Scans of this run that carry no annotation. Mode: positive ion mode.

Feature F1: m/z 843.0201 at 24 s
186.9952 -> 9
262.9829 -> 39
268.9973 -> 20
299.0089 -> 13
344.9846 -> 100
351.0024 -> 9
426.9886 -> 20
433.0076 -> 17
463.0179 -> 9
508.9930 -> 74
515.0142 -> 29
545.0121 -> 16
590.9844 -> 20
591.0071 -> 25
664.9759 -> 10
672.9991 -> 47
679.0172 -> 9
709.0173 -> 12
709.3866 -> 9
791.0130 -> 12
836.9975 -> 23
843.0229 -> 22

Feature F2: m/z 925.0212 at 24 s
186.9948 -> 7
262.9804 -> 40
268.9961 -> 34
299.0076 -> 20
344.9842 -> 100
418.9860 -> 10
426.9895 -> 32
433.0049 -> 30
463.0069 -> 13
486.9202 -> 10
500.9881 -> 14
508.9896 -> 69
515.0039 -> 38
545.0082 -> 16
590.9982 -> 50
597.0059 -> 8
672.9969 -> 35
679.0052 -> 15
791.0368 -> 9
791.3782 -> 9
837.0218 -> 11
843.0106 -> 47

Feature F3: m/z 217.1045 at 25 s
98.9714 -> 5
135.0014 -> 12
186.9942 -> 18
217.1046 -> 100

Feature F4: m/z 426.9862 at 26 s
186.9951 -> 100
217.1047 -> 35
262.9782 -> 10
268.9974 -> 69
344.9813 -> 18
345.1143 -> 3
350.9988 -> 11
351.1391 -> 5
351.1798 -> 6
351.2482 -> 3
409.2926 -> 2
426.9862 -> 2

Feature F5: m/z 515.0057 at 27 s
128.9533 -> 5
129.1022 -> 6
186.9950 -> 57
217.1052 -> 18
262.9825 -> 37
267.1277 -> 8
268.1253 -> 6
268.9983 -> 67
269.0251 -> 6
269.1362 -> 7
344.9819 -> 37
350.9951 -> 7
351.2257 -> 8
373.1979 -> 5
387.1844 -> 5
388.1844 -> 44
409.1609 -> 18
410.1617 -> 6
426.9914 -> 5
427.1826 -> 5
432.2455 -> 9
433.2368 -> 100

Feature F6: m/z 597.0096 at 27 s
129.1006 -> 13
186.9950 -> 68
217.1065 -> 17
262.9821 -> 34
268.1246 -> 15
268.9969 -> 76
269.1026 -> 9
269.1304 -> 5
344.9881 -> 46
351.1900 -> 11
351.2800 -> 6
387.1770 -> 19
388.1823 -> 73
409.1588 -> 40
409.1762 -> 27
410.1554 -> 8
426.9855 -> 9
427.1335 -> 13
432.2313 -> 12
433.1591 -> 6
433.2394 -> 100
515.2836 -> 11

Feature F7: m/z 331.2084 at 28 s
149.0347 -> 22
213.1120 -> 33
214.0970 -> 8
227.0144 -> 10
228.2004 -> 22
228.9995 -> 13
230.0965 -> 8
232.1585 -> 8
240.0772 -> 5
255.1136 -> 8
255.1502 -> 8
256.1357 -> 8
272.3201 -> 23
273.1678 -> 100
273.1858 -> 23
273.8749 -> 9
274.1273 -> 19
279.1471 -> 6
285.0817 -> 9
289.0428 -> 12
314.1564 -> 14
331.2086 -> 67

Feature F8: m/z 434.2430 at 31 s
105.0716 -> 3
106.0741 -> 3
121.0640 -> 6
122.0675 -> 4
123.0697 -> 2
269.1299 -> 3
388.1813 -> 3
389.1853 -> 21
425.1370 -> 100
434.2455 -> 50

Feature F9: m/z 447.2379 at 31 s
59.0622 -> 17
60.0640 -> 3
60.0822 -> 3
133.0629 -> 2
267.1187 -> 2
268.1260 -> 3
269.1255 -> 4
388.1829 -> 8
389.1873 -> 37
425.1364 -> 100
434.2448 -> 74
447.2434 -> 19

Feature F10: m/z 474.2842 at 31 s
88.0771 -> 4
88.1135 -> 100
388.1839 -> 3
389.1858 -> 10
425.1370 -> 29
434.2438 -> 22
447.2476 -> 14
447.2904 -> 4
474.2837 -> 78

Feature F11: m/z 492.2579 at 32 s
106.0860 -> 2
389.1875 -> 6
425.1358 -> 22
434.2420 -> 15
447.2495 -> 10
474.2848 -> 100

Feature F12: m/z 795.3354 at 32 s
387.1806 -> 11
404.2070 -> 5
409.1630 -> 100
790.3801 -> 2
795.3357 -> 17

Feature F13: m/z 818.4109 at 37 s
119.0853 -> 10
135.0803 -> 3
281.1375 -> 5
387.1801 -> 22
404.2070 -> 13
415.2119 -> 100
432.2380 -> 55
473.2653 -> 73
818.4089 -> 18

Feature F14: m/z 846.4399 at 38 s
119.0851 -> 8
135.0797 -> 2
281.1377 -> 5
387.1802 -> 8
404.2080 -> 4
415.2116 -> 100
432.2380 -> 55
460.2696 -> 4
473.2651 -> 5
818.4115 -> 9
846.4420 -> 14

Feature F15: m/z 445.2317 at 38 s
59.0636 -> 15
281.1410 -> 2
387.1826 -> 6
415.2110 -> 28
432.2365 -> 14
437.1937 -> 100
445.2336 -> 12

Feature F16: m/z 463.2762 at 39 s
119.0849 -> 5
120.0898 -> 2
281.1392 -> 5
387.1769 -> 5
415.2110 -> 36
432.2393 -> 14
437.1935 -> 100
445.2335 -> 14
453.1682 -> 18

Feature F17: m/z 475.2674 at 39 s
59.0638 -> 12
60.0645 -> 2
60.0835 -> 3
88.1142 -> 6
89.1151 -> 2
119.0852 -> 5
135.0780 -> 2
281.1384 -> 3
387.1777 -> 5
393.1871 -> 2
415.2135 -> 29
416.2128 -> 3
418.2250 -> 5
432.2373 -> 13
437.1934 -> 100
445.2355 -> 18
453.1642 -> 18

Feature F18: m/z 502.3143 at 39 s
88.0773 -> 2
88.1141 -> 67
119.0861 -> 2
387.1821 -> 2
415.2121 -> 15
416.2146 -> 2
432.2379 -> 7
437.1935 -> 40
445.2340 -> 6
453.1675 -> 9
463.2762 -> 3
475.2794 -> 14
502.3157 -> 100

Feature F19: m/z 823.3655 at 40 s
175.1334 -> 3
409.1633 -> 19
415.2102 -> 10
432.2341 -> 3
437.1933 -> 100
445.2335 -> 3
453.1696 -> 6
475.2770 -> 8
502.3160 -> 98
541.3959 -> 10
558.4212 -> 23
823.3646 -> 19

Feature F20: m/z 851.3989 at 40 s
409.1610 -> 11
437.1930 -> 100
502.3169 -> 25
558.4205 -> 6
823.3607 -> 9
851.3951 -> 13

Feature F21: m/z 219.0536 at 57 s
54.9891 -> 9
55.0021 -> 10
56.9658 -> 40
56.9717 -> 5
71.9525 -> 23
98.9757 -> 89
98.9893 -> 33
105.0809 -> 7
116.9859 -> 29
124.0858 -> 11
132.0114 -> 15
133.0998 -> 13
134.9962 -> 67
153.0040 -> 17
159.0323 -> 45
177.0417 -> 100
188.1145 -> 9
195.0144 -> 14
195.0200 -> 42
195.0545 -> 68
200.9012 -> 19
217.0612 -> 10

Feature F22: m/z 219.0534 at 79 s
56.9660 -> 33
98.9746 -> 100
116.9848 -> 15
134.9968 -> 25
135.0124 -> 19
158.9935 -> 8
159.0344 -> 20
177.0086 -> 4
177.0387 -> 13
177.0474 -> 20
195.0175 -> 9
195.0536 -> 20

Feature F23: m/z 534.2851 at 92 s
105.0706 -> 3
119.0502 -> 7
121.0633 -> 3
129.0506 -> 4
149.0228 -> 100
161.0942 -> 5
167.0336 -> 28
185.0990 -> 2
191.0678 -> 8
203.1080 -> 3
209.0812 -> 16
247.0835 -> 4
249.1112 -> 21
279.1582 -> 8
293.1019 -> 5
369.1669 -> 12
383.1592 -> 5
391.2131 -> 7
391.2873 -> 27
489.2255 -> 49
534.2842 -> 77

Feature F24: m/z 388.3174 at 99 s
59.0622 -> 100
147.0640 -> 6
259.1928 -> 4
371.2234 -> 5
371.3112 -> 20
388.3135 -> 50

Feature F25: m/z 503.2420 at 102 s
59.0622 -> 3
119.0477 -> 4
119.0842 -> 36
133.0654 -> 5
338.9651 -> 10
420.9668 -> 13
486.3546 -> 10
503.2378 -> 100

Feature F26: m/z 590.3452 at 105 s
88.1124 -> 12
477.0502 -> 2
493.4101 -> 3
510.4330 -> 4
573.3982 -> 2
590.3447 -> 100

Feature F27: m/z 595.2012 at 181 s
59.0624 -> 15
371.0995 -> 2
376.1006 -> 2
559.1288 -> 100
595.2006 -> 14

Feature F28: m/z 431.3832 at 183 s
149.0229 -> 86
167.0346 -> 17
173.1320 -> 9
191.0694 -> 15
195.1224 -> 10
198.1879 -> 8
206.1525 -> 12
209.0805 -> 21
220.1673 -> 12
222.1828 -> 9
226.1789 -> 10
228.1923 -> 20
236.1608 -> 60
244.1915 -> 19
250.1765 -> 100
266.1700 -> 34
279.1575 -> 15
362.2982 -> 13
391.2810 -> 44
406.2922 -> 11
408.3088 -> 76
431.3830 -> 88

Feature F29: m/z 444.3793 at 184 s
59.0624 -> 100
149.0246 -> 5
163.1471 -> 2
173.1316 -> 6
175.1506 -> 3
195.1230 -> 5
209.0805 -> 5
209.1533 -> 5
226.1792 -> 4
228.1961 -> 7
236.1621 -> 6
244.1884 -> 4
250.1779 -> 20
266.1711 -> 4
362.3058 -> 7
391.2833 -> 12
406.2907 -> 5
408.3103 -> 22
427.3210 -> 3
431.2800 -> 6
431.3831 -> 45
444.3787 -> 38

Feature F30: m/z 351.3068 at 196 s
235.2387 -> 2
253.2527 -> 10
271.2626 -> 5
313.3171 -> 2
327.0780 -> 4
327.2881 -> 79
328.0807 -> 2
345.3008 -> 9
351.3070 -> 100

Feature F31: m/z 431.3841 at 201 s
149.0228 -> 100
167.0330 -> 14
178.1212 -> 3
191.0689 -> 6
192.1362 -> 3
209.0799 -> 5
236.1613 -> 13
250.1779 -> 18
266.1711 -> 7
279.1577 -> 10
391.2837 -> 27
408.3080 -> 8
431.3866 -> 10

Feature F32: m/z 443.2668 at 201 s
149.0225 -> 100
167.0349 -> 31
178.1143 -> 10
191.0719 -> 12
209.0825 -> 16
228.1942 -> 11
236.1610 -> 20
250.1786 -> 52
266.1758 -> 8
279.1575 -> 15
293.0209 -> 7
294.1753 -> 12
309.2035 -> 9
327.2176 -> 28
345.2324 -> 26
362.3001 -> 13
383.2563 -> 7
391.2840 -> 54
401.2516 -> 7
408.3119 -> 23
431.3823 -> 33
443.2708 -> 47

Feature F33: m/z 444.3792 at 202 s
59.0633 -> 100
149.0228 -> 32
167.0360 -> 13
191.0686 -> 9
209.0810 -> 16
236.1623 -> 10
250.1775 -> 25
266.1754 -> 10
279.1576 -> 7
327.2193 -> 30
328.2247 -> 6
345.2280 -> 18
345.2420 -> 6
346.2343 -> 10
362.3045 -> 6
387.2741 -> 8
391.2838 -> 26
391.3099 -> 10
401.2587 -> 6
408.3091 -> 12
431.3826 -> 29
444.3840 -> 30

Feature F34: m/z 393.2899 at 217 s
149.0230 -> 100
150.0261 -> 85
151.0274 -> 53
167.0330 -> 14
168.0372 -> 11
169.0382 -> 9
177.0422 -> 7
191.0694 -> 5
195.0171 -> 12
195.0526 -> 5
209.0804 -> 7
210.0835 -> 5
219.0559 -> 24
219.0895 -> 8
237.0636 -> 13
237.1012 -> 6
279.0935 -> 62
279.1537 -> 8
280.1612 -> 5
281.1635 -> 7
348.3262 -> 5
393.2910 -> 47

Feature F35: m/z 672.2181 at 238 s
59.0630 -> 5
633.1481 -> 32
656.2241 -> 100
669.2195 -> 60
672.2189 -> 15

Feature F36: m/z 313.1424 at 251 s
59.0695 -> 8
91.0541 -> 52
121.0290 -> 16
131.0497 -> 12
139.1093 -> 13
149.0236 -> 100
191.0684 -> 20
200.1358 -> 20
205.0846 -> 52
209.0765 -> 10
221.1276 -> 5
255.1157 -> 6
296.2110 -> 19
307.9734 -> 6
313.1404 -> 61

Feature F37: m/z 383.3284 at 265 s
130.9323 -> 6
145.1001 -> 3
149.0228 -> 49
157.1023 -> 5
173.1312 -> 4
177.0057 -> 16
177.0443 -> 23
191.0722 -> 9
192.0203 -> 3
195.0168 -> 42
195.0540 -> 30
205.0888 -> 3
209.0820 -> 7
219.0564 -> 49
219.0887 -> 23
237.0262 -> 4
237.0634 -> 27
237.1019 -> 9
238.1087 -> 3
279.0932 -> 87
279.1440 -> 4
383.3286 -> 100

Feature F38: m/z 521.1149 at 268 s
225.0421 -> 2
251.0412 -> 7
299.0614 -> 5
303.3035 -> 9
307.1077 -> 7
321.3151 -> 12
338.2473 -> 2
338.2841 -> 6
338.3401 -> 100
363.1710 -> 12
363.1868 -> 2
391.2754 -> 2
419.2325 -> 6
423.2255 -> 6
451.2842 -> 4
475.2777 -> 4
475.3026 -> 9
492.1626 -> 3
492.3182 -> 8
492.3422 -> 3
492.4011 -> 34
492.4308 -> 4

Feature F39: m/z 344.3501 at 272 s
51.0239 -> 1
149.1296 -> 2
152.0635 -> 3
153.0707 -> 3
251.0484 -> 1
321.2409 -> 14
321.3142 -> 14
327.0789 -> 12
344.3503 -> 100

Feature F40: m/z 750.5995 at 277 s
344.3491 -> 27
413.2658 -> 100
681.6816 -> 10
750.5969 -> 15

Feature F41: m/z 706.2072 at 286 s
225.0608 -> 8
299.0706 -> 8
301.0593 -> 9
350.3410 -> 27
356.0701 -> 9
357.0678 -> 24
358.0668 -> 11
359.0647 -> 12
361.0252 -> 11
372.1024 -> 9
373.0978 -> 28
374.0984 -> 13
375.0971 -> 15
431.0855 -> 14
432.0882 -> 8
433.0856 -> 13
441.2974 -> 21
447.1175 -> 17
448.1157 -> 10
449.1157 -> 16
671.1712 -> 13
706.2091 -> 100

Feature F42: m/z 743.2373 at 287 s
59.0625 -> 18
706.2117 -> 6
730.2424 -> 100
743.2372 -> 51

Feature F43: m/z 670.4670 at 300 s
105.0699 -> 3
121.0622 -> 1
129.0527 -> 3
149.0220 -> 4
167.0327 -> 1
171.1362 -> 2
185.0963 -> 2
239.2344 -> 2
275.1668 -> 2
350.3401 -> 36
381.2018 -> 1
385.2828 -> 1
385.2986 -> 5
419.3152 -> 7
431.0872 -> 1
464.3157 -> 1
464.3688 -> 19
503.3364 -> 1
505.3495 -> 5
625.4062 -> 18
625.4342 -> 4
670.4670 -> 100

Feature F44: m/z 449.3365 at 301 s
59.0625 -> 95
149.0228 -> 100
167.0343 -> 14
191.0698 -> 7
209.0787 -> 9
275.1650 -> 3
279.1608 -> 12
293.1757 -> 3
308.0054 -> 2
391.2837 -> 54
419.3148 -> 28
436.3394 -> 58
449.3367 -> 21

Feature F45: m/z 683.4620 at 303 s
59.0620 -> 15
149.0247 -> 4
185.0938 -> 4
209.0866 -> 5
275.1791 -> 3
363.1719 -> 8
385.3003 -> 8
391.2838 -> 34
419.2399 -> 5
419.2557 -> 7
419.3149 -> 22
436.3387 -> 31
449.3383 -> 21
475.3022 -> 12
478.3885 -> 76
492.2743 -> 5
492.3118 -> 3
492.4053 -> 27
505.3492 -> 8
625.4079 -> 100
642.4282 -> 36
683.4592 -> 62

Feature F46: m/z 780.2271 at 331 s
223.0628 -> 9
285.0090 -> 9
299.0613 -> 25
301.0600 -> 6
355.0694 -> 52
357.0675 -> 14
358.0683 -> 6
359.0275 -> 28
371.1003 -> 34
372.1005 -> 6
373.0985 -> 20
374.0984 -> 7
375.0966 -> 6
429.0870 -> 22
431.0843 -> 7
445.1191 -> 18
447.1161 -> 9
503.1059 -> 12
741.1914 -> 14
745.1888 -> 12
776.2303 -> 88
780.2280 -> 100

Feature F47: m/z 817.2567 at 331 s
59.0630 -> 21
776.2245 -> 4
780.2274 -> 13
804.2610 -> 98
817.2562 -> 100

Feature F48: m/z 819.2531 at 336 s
59.0620 -> 26
60.0658 -> 1
203.1261 -> 1
223.0644 -> 6
225.0424 -> 3
227.0242 -> 1
283.0282 -> 1
285.0113 -> 1
297.0817 -> 9
299.0610 -> 19
303.0220 -> 1
341.1090 -> 1
345.0629 -> 1
355.0703 -> 14
371.1014 -> 3
373.0782 -> 5
415.1271 -> 2
418.9919 -> 2
505.0826 -> 2
595.1300 -> 7
612.1616 -> 24
819.2550 -> 100

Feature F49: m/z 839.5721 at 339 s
579.5328 -> 100
822.5457 -> 10
839.5715 -> 13

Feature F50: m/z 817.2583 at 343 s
59.0625 -> 7
223.0630 -> 3
285.0103 -> 3
297.0793 -> 4
299.0602 -> 10
355.0694 -> 24
359.0272 -> 10
371.0999 -> 29
373.0782 -> 4
389.1096 -> 2
415.0402 -> 2
429.0878 -> 14
445.1184 -> 17
503.1036 -> 12
519.1384 -> 6
741.1912 -> 14
776.2284 -> 100
817.2552 -> 34

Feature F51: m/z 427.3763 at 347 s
149.0231 -> 77
167.0340 -> 14
191.0713 -> 7
203.1365 -> 3
209.0759 -> 3
279.1596 -> 8
301.1410 -> 6
391.2837 -> 20
413.2667 -> 100

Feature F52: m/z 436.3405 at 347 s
57.0714 -> 3
71.0881 -> 3
113.1341 -> 3
149.0222 -> 65
167.0337 -> 15
191.0697 -> 6
195.0208 -> 2
203.1266 -> 2
209.0782 -> 7
279.1567 -> 12
301.1396 -> 8
391.2849 -> 42
413.2643 -> 100
427.2345 -> 3
427.2754 -> 4
436.3399 -> 17

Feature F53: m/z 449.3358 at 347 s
59.0629 -> 66
149.0233 -> 60
167.0338 -> 12
191.0693 -> 6
203.1246 -> 3
209.0801 -> 9
279.0974 -> 5
279.1589 -> 9
301.1404 -> 7
391.2825 -> 34
413.2665 -> 100
413.4040 -> 2
427.3104 -> 3
436.3445 -> 15

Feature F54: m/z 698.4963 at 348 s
105.0657 -> 4
119.0854 -> 5
149.0216 -> 11
149.0299 -> 6
167.0336 -> 5
185.0995 -> 4
209.0779 -> 8
279.1577 -> 10
307.1064 -> 5
391.2851 -> 46
413.2682 -> 100
413.3311 -> 8
436.3413 -> 16
436.3623 -> 5
449.3464 -> 35
475.2956 -> 7
478.3902 -> 35
492.4034 -> 17
533.3819 -> 9
653.4393 -> 96
670.4708 -> 34
698.4952 -> 37

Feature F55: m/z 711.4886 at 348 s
59.0622 -> 21
149.0269 -> 9
167.0315 -> 8
185.0892 -> 4
279.1582 -> 8
301.1355 -> 9
363.1712 -> 4
391.2783 -> 29
413.2674 -> 100
413.3280 -> 8
436.3454 -> 25
449.3486 -> 15
449.3720 -> 11
478.3813 -> 43
492.4025 -> 17
533.3975 -> 20
653.4377 -> 81
670.4637 -> 43
698.4924 -> 45
698.5172 -> 17
711.4785 -> 8
711.4940 -> 19

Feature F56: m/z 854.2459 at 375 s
299.0627 -> 3
301.0589 -> 3
355.0703 -> 6
356.0698 -> 6
357.0671 -> 12
358.0680 -> 5
359.0654 -> 3
361.0253 -> 3
371.0995 -> 6
372.1017 -> 5
373.0989 -> 12
374.0987 -> 5
375.0944 -> 4
431.0859 -> 5
447.1173 -> 6
448.1170 -> 3
449.1134 -> 3
579.5320 -> 10
773.5280 -> 45
809.6008 -> 100
819.2098 -> 12
854.2480 -> 100

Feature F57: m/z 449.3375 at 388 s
59.0632 -> 100
149.0232 -> 44
167.0340 -> 11
191.0737 -> 7
209.0803 -> 5
279.1590 -> 13
301.1402 -> 6
391.2839 -> 56
413.2667 -> 87
436.3409 -> 34
449.3360 -> 19

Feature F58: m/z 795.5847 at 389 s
184.0739 -> 22
579.5346 -> 100
717.5895 -> 48
778.5580 -> 15
795.5834 -> 10

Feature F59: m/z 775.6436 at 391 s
149.0238 -> 5
184.0729 -> 45
717.5874 -> 100
775.6391 -> 11

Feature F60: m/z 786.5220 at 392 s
184.0727 -> 21
207.9975 -> 17
579.5319 -> 7
601.5159 -> 2
717.5869 -> 100
775.5256 -> 3
775.6395 -> 13
786.5195 -> 87

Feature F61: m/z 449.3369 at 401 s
59.0624 -> 15
121.0282 -> 2
149.0228 -> 100
167.0336 -> 14
191.0696 -> 3
209.0806 -> 4
279.1585 -> 6
391.2820 -> 16

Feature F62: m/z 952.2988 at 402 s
285.0106 -> 3
299.0605 -> 6
355.0692 -> 28
359.0280 -> 10
371.1005 -> 22
373.0786 -> 2
429.0876 -> 22
445.1190 -> 15
503.1071 -> 3
519.1378 -> 2
889.2284 -> 13
924.2680 -> 100
952.2979 -> 90

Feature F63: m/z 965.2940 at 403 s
59.0626 -> 8
355.0685 -> 2
371.0999 -> 2
429.0881 -> 2
445.1186 -> 2
889.2283 -> 3
924.2679 -> 19
952.2975 -> 46
965.2947 -> 100

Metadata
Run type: pooled QC
Dataset: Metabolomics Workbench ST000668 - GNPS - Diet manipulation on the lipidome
